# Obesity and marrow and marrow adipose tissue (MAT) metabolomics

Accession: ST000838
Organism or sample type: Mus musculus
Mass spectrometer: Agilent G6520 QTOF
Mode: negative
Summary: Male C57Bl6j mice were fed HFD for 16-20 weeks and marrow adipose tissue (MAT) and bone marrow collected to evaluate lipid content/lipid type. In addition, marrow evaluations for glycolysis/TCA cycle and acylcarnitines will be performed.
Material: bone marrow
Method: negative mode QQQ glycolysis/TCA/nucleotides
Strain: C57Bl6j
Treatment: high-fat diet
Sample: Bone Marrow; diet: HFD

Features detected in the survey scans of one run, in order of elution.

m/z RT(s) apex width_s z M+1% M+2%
326.906 697 1.1e3 8 - - -
958.016 698 1.4e3 13 - - -
484.762 699 1.3e3 12 - - -
572.119 700 3.3e3 26 1 30 -
320.833 700 2.0e3 25 - - -
486.752 700 1.1e3 23 - - -
274.824 701 1.8e3 24 - - -
360.829 701 1.4e3 35 - - -
282.254 702 1.6e3 200 - - -
380.793 702 1.4e3 11 - - -
595.141 702 1.2e3 16 - - -
542.722 702 1.1e3 10 - - -
216.864 702 1.1e3 27 - - -
328.904 703 1.4e3 9 - - -
294.900 703 1.1e3 8 - - -
204.914 704 3.8e3 28 - - -
453.109 704 2.2e3 40 - - -
244.907 704 1.3e3 36 - - -
264.872 704 1.2e3 7 - - -
478.746 704 1.1e3 10 - - -
436.759 704 1.1e3 16 - - -
378.795 705 1.5e3 28 - - -
436.754 705 1.3e3 20 - - -
314.819 705 1.2e3 12 - - -
203.058 706 4.3e3 21 - - -
205.054 706 1.4e3 24 - - -
322.830 706 1.4e3 23 - - -
368.838 706 1.3e3 41 - - -
272.828 707 1.7e3 21 - - -
302.870 707 1.7e3 8 - - -
254.861 707 1.6e3 18 - - -
262.874 708 2.9e3 29 - - -
156.989 708 1.2e3 8 - - -
214.868 709 1.4e3 33 - - -
108.902 710 1.2e3 21 - - -
285.906 712 2.4e3 8 - - -
375.898 712 1.3e3 11 - - -
317.936 712 1.2e3 10 - - -
227.946 713 3.9e3 14 - - -
269.932 713 3.4e3 12 - - -
259.977 713 2.0e3 20 - - -
287.905 713 1.5e3 21 - - -
446.935 713 1.5e3 10 - - -
345.863 713 1.4e3 11 - - -
249.976 713 1.3e3 73 - - -
329.886 713 1.3e3 8 - - -
236.016 714 4.9e3 27 - - -
213.969 714 3.4e3 24 - - -
259.979 714 1.7e3 10 - - -
275.951 714 1.5e3 28 - - -
327.895 714 1.3e3 8 - - -
404.952 715 3.1e3 7 - - -
388.974 715 2.5e3 17 - - -
271.928 715 1.9e3 12 - - -
194.005 716 2.6e3 22 - - -
191.987 717 3.5e3 27 - - -
476.926 717 1.6e3 25 - - -
460.947 717 1.2e3 13 - - -
653.923 717 1.1e3 8 - - -
406.949 718 1.5e3 20 - - -
402.988 719 2.8e3 21 - - -
283.946 719 1.5e3 8 - - -
478.909 719 1.4e3 8 - - -
669.909 719 1.1e3 21 - - -
227.979 720 2.7e3 7 - - -
903.467 720 1.7e3 12 2 125 -
609.981 720 1.5e3 26 - - -
595.968 721 2.1e3 22 - - -
536.048 721 2.0e3 18 1 32 -
707.041 721 1.9e3 17 - - -
729.024 721 1.8e3 17 1 30 -
243.956 721 1.8e3 13 - - -
699.034 721 1.1e3 13 - - -
418.965 722 3.9e3 25 - - -
552.022 722 3.3e3 23 - - -
514.066 722 3.1e3 16 1 21 -
522.033 722 2.6e3 19 1 33 -
677.054 722 1.1e3 15 - - -
538.007 723 5.0e3 18 - - -
744.999 723 2.0e3 20 1 29 -
581.971 723 1.2e3 13 - - -
436.937 723 1.1e3 9 - - -
155.015 724 1.4e3 24 - - -
886.004 724 1.2e3 14 1 39 -
502.010 725 5.0e3 15 1 18 -
530.041 725 4.2e3 24 1 20 -
486.035 725 3.1e3 18 - - -
715.009 725 2.0e3 18 - - -
723.017 725 1.9e3 18 - - -
671.044 725 1.4e3 13 - - -
673.006 725 1.3e3 14 1 34 -
327.007 725 1.3e3 19 - - -
496.008 725 1.3e3 8 - - -
907.985 725 1.2e3 14 - - -
790.932 725 1.1e3 19 - - -
442.071 726 3.4e3 15 - - -
709.003 726 3.1e3 14 - - -
71.014 726 3.0e3 17 - - -
693.027 726 3.0e3 16 1 26 -
679.012 726 2.1e3 13 1 25 -
